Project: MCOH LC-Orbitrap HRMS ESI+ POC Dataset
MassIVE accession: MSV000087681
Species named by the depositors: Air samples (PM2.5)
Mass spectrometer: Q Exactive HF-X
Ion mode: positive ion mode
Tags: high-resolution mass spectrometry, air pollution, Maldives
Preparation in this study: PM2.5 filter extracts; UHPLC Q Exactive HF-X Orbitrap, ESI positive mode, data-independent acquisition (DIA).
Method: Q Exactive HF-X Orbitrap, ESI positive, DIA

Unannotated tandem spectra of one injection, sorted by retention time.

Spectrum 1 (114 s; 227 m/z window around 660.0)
msms = [(59.061, 25), (73.047, 44), (91.060, 19), (91.063, 98), (100.116, 23), (164.921, 25), (167.056, 32), (182.154, 16), (223.064, 35), (225.043, 36), (237.079, 100), (299.062, 27), (355.070, 26), (371.101, 41)]

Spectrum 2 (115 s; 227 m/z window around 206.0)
msms = [(55.055, 66), (56.050, 55), (58.065, 44), (59.061, 55), (62.929, 61), (69.034, 80), (71.049, 49), (81.052, 58), (85.035, 100), (95.053, 42), (95.065, 45), (98.979, 55), (100.116, 65), (119.019, 75)]

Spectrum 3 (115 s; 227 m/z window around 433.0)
msms = [(55.018, 27), (55.055, 53), (57.070, 36), (59.061, 100), (62.929, 18), (91.059, 31), (91.063, 24), (98.988, 94), (100.116, 19), (143.016, 33), (172.116, 39), (210.149, 51), (215.097, 30), (228.160, 21)]

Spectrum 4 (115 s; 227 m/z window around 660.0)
msms = [(59.061, 22), (73.047, 45), (91.060, 24), (91.063, 84), (100.116, 24), (164.921, 25), (167.056, 36), (223.064, 39), (225.043, 39), (237.079, 100), (238.080, 18), (299.061, 30), (355.070, 29), (371.101, 37)]

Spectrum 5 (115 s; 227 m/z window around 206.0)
msms = [(53.039, 54), (55.055, 91), (56.050, 59), (58.065, 60), (59.061, 80), (62.929, 72), (69.034, 99), (81.052, 73), (85.035, 100), (95.065, 56), (98.979, 66), (99.047, 60), (100.116, 91), (119.019, 80)]

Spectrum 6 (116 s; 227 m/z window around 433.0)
msms = [(55.018, 27), (55.055, 54), (57.070, 34), (59.061, 100), (91.059, 30), (91.063, 24), (98.988, 96), (100.116, 23), (143.016, 33), (172.116, 39), (210.149, 54), (215.097, 29), (228.160, 26), (337.212, 21)]

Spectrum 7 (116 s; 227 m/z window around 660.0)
msms = [(59.061, 24), (73.047, 47), (91.059, 27), (91.063, 90), (100.116, 26), (164.921, 27), (167.056, 41), (223.064, 38), (225.043, 33), (237.079, 100), (238.079, 18), (299.062, 25), (355.070, 27), (371.101, 30)]

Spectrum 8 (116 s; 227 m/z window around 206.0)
msms = [(55.018, 53), (55.055, 85), (56.050, 50), (58.065, 60), (59.061, 71), (62.929, 66), (69.034, 91), (81.052, 61), (85.035, 100), (95.053, 52), (98.979, 66), (100.116, 89), (110.060, 51), (119.019, 78)]

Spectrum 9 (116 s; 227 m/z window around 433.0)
msms = [(55.018, 27), (55.055, 54), (57.070, 34), (59.061, 100), (91.059, 25), (91.063, 23), (98.988, 87), (100.116, 19), (143.016, 32), (172.115, 36), (210.149, 50), (215.097, 27), (228.160, 23), (337.212, 18)]

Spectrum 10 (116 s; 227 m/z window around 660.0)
msms = [(59.061, 17), (73.047, 43), (91.059, 23), (91.063, 96), (100.116, 25), (164.921, 25), (167.055, 41), (223.064, 40), (225.043, 30), (237.079, 100), (238.079, 16), (299.062, 31), (355.070, 33), (371.101, 38)]

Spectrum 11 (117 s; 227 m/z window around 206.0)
msms = [(53.039, 49), (55.055, 75), (58.065, 61), (59.061, 60), (62.929, 65), (69.034, 100), (81.052, 58), (85.035, 98), (95.065, 49), (98.979, 58), (99.047, 51), (100.116, 81), (110.060, 55), (119.019, 84)]

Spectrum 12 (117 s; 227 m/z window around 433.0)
msms = [(55.018, 28), (55.055, 56), (57.070, 35), (59.061, 100), (91.059, 31), (91.063, 24), (98.988, 94), (100.116, 24), (143.016, 36), (172.116, 45), (210.149, 57), (215.097, 30), (228.160, 26), (337.212, 21)]
